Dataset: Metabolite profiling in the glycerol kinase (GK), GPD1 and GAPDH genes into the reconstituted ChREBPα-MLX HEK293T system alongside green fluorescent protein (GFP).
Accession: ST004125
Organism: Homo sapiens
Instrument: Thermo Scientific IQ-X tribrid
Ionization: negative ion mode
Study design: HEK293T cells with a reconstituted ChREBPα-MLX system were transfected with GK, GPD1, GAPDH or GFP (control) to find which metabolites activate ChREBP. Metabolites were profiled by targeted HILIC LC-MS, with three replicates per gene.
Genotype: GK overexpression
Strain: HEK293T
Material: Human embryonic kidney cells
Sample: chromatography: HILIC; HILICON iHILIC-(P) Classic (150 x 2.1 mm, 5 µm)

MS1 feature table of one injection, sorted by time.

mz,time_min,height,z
315.081,7.64,1.4e5,-
121.029,7.64,9.0e4,-
82.030,7.64,7.5e4,-
129.019,7.64,5.7e4,-
314.097,7.64,5.4e4,-
168.028,7.64,5.0e4,-
156.066,7.64,4.6e4,-
183.018,7.64,4.3e4,-
167.044,7.64,4.1e4,-
97.041,7.64,4.1e4,-
250.093,7.64,3.8e4,-
146.514,7.64,3.4e4,-
123.902,7.64,3.2e4,-
145.580,7.64,3.2e4,-
77.970,7.64,3.1e4,-
265.083,7.64,2.5e4,-
157.123,7.64,2.0e4,-
103.053,7.64,1.7e4,-
175.061,7.64,1.5e4,-
343.126,7.64,1.4e4,-
969.184,7.66,1.4e5,1
808.170,7.66,1.4e5,-
96.009,7.66,1.3e5,-
105.002,7.66,1.0e5,-
184.002,7.66,8.5e4,-
111.020,7.66,4.7e4,-
96.977,7.66,4.5e4,-
73.567,7.66,4.5e4,-
847.110,7.66,4.4e4,-
687.106,7.66,4.0e4,-
434.123,7.66,2.4e4,-
209.012,7.66,2.3e4,-
831.136,7.66,2.0e4,-
140.072,7.66,1.6e4,-
300.120,7.66,1.4e4,-
191.056,7.69,4.6e4,-
172.025,7.69,4.0e4,-
793.171,7.69,1.6e4,-
134.895,7.69,1.6e4,-
698.078,7.71,6.1e4,1
247.039,7.71,3.5e4,-
159.030,7.71,3.3e4,-
576.030,7.71,2.7e4,-
558.064,7.71,2.0e4,-
291.083,7.71,1.8e4,-
787.115,7.71,1.5e4,-
165.524,7.71,1.2e4,-
578.009,7.74,4.3e4,-
662.035,7.74,1.8e4,-
408.012,7.74,1.4e4,-
166.029,7.74,1.4e4,-
562.035,7.74,1.3e4,-
837.149,7.76,1.4e5,1
193.018,7.76,2.8e4,-
120.996,7.76,1.5e4,-
471.105,7.76,1.2e4,-
795.138,7.79,3.5e4,-
412.031,7.79,2.0e4,-
175.038,7.81,1.1e5,-
96.993,7.81,6.5e4,-
211.997,7.81,4.6e4,-
70.030,7.81,3.9e4,-
387.045,7.81,3.9e4,-
196.022,7.81,2.9e4,-
448.168,7.81,2.5e4,-
173.434,7.81,2.3e4,-
174.650,7.81,2.2e4,-
116.900,7.81,2.2e4,-
196.072,7.81,2.0e4,-
371.071,7.81,2.0e4,-
345.034,7.81,1.8e4,-
519.080,7.81,1.6e4,-
145.098,7.81,1.4e4,-
71.014,7.84,1.0e5,-
72.009,7.84,3.9e4,-
169.986,7.84,2.4e4,-
154.012,7.84,2.2e4,-
329.060,7.84,1.8e4,-
100.986,7.84,1.3e4,-
329.030,7.84,1.3e4,-
468.129,7.86,1.4e5,1
114.022,7.86,4.1e4,-
130.053,7.86,3.8e4,-
130.056,7.86,3.1e4,-
130.057,7.86,2.2e4,-
131.035,7.89,1.0e5,-
580.121,7.89,3.6e4,-
213.017,7.89,3.1e4,-
202.035,7.89,1.6e4,-
102.020,7.91,1.7e5,-
173.009,7.91,1.2e5,-
247.093,7.91,9.6e4,-
90.986,7.91,9.1e4,-
144.067,7.91,8.9e4,-
243.099,7.91,8.5e4,-
188.056,7.91,8.3e4,-
111.009,7.91,7.3e4,-
308.099,7.91,6.9e4,-
162.041,7.91,5.9e4,-
165.019,7.91,5.5e4,-
144.030,7.91,5.4e4,-
80.965,7.91,5.1e4,-
86.025,7.91,4.9e4,-
84.045,7.91,4.0e4,-
113.038,7.91,3.6e4,-
134.895,7.91,3.2e4,-
305.045,7.91,2.9e4,-
197.012,7.91,2.9e4,-
163.007,7.91,2.8e4,-
463.096,7.91,2.7e4,-
102.038,7.91,2.5e4,-
183.974,7.91,2.3e4,-
283.105,7.91,1.7e4,-
218.067,7.91,1.6e4,-
215.067,7.91,1.6e4,-
75.022,7.91,1.5e4,-
363.098,7.91,1.5e4,-
132.868,7.91,1.4e4,-
189.040,7.91,1.4e4,-
231.062,7.91,1.3e4,-
146.028,7.94,1.4e5,-
177.040,7.94,9.4e4,-
381.043,7.94,5.5e4,-
217.083,7.94,5.3e4,-
157.014,7.94,5.2e4,-
254.698,7.94,2.9e4,3
450.173,7.96,4.6e4,1
437.960,7.96,2.6e4,1
474.083,7.96,1.3e4,-
229.029,7.99,6.4e4,1
337.093,7.99,6.4e4,-
373.084,7.99,1.8e4,-
96.965,7.99,1.8e4,-
237.055,7.99,1.7e4,-
141.049,7.99,1.6e4,-
257.091,8.01,5.4e4,1
96.973,8.01,5.3e4,-
343.091,8.01,4.8e4,-
134.925,8.01,2.5e4,-
703.225,8.01,1.6e4,-
196.926,8.01,1.5e4,-
739.215,8.01,1.4e4,-
252.004,8.01,1.2e4,-
240.045,8.01,1.2e4,-
731.256,8.04,1.9e5,1
218.035,8.04,1.8e5,1
233.078,8.04,1.7e5,1
763.246,8.04,1.3e5,1
242.080,8.04,1.2e5,1
445.091,8.04,1.2e5,-
306.051,8.04,1.1e5,1
228.064,8.04,1.1e5,-
272.090,8.04,9.2e4,1
591.196,8.04,6.2e4,1
200.069,8.04,5.8e4,-
612.170,8.04,4.8e4,-
914.322,8.04,4.1e4,-
269.089,8.04,3.7e4,-
226.048,8.04,3.3e4,-
288.084,8.04,3.3e4,-
140.012,8.04,2.9e4,-
365.125,8.04,2.6e4,-
184.038,8.04,2.5e4,-
584.167,8.04,2.5e4,-
774.262,8.04,2.2e4,-
580.180,8.04,2.1e4,-
489.117,8.04,2.0e4,-
313.128,8.04,2.0e4,-
271.106,8.04,1.9e4,-
229.059,8.04,1.9e4,-
429.104,8.04,1.8e4,-
608.212,8.04,1.8e4,-
209.070,8.04,1.6e4,-
166.014,8.04,1.6e4,-
118.952,8.04,1.5e4,-
215.046,8.04,1.5e4,-
628.157,8.04,1.4e4,-
351.109,8.04,1.4e4,-
489.142,8.04,1.2e4,-
720.204,8.06,1.7e5,1
569.128,8.06,7.7e4,-
752.194,8.06,5.8e4,-
903.269,8.06,4.6e4,-
205.035,8.06,2.2e4,-
138.980,8.06,2.2e4,-
123.993,8.06,2.0e4,-
167.035,8.06,1.9e4,-
278.047,8.06,1.4e4,-
709.151,8.09,1.4e5,1
537.138,8.09,1.1e5,1
300.049,8.09,8.1e4,1
892.217,8.09,5.6e4,-
275.017,8.09,3.0e4,-
152.996,8.09,2.5e4,-
225.999,8.09,1.5e4,-
698.099,8.11,1.3e5,-
73.029,8.11,8.7e4,-
479.128,8.11,5.9e4,-
881.164,8.11,5.4e4,-
478.090,8.11,4.9e4,1
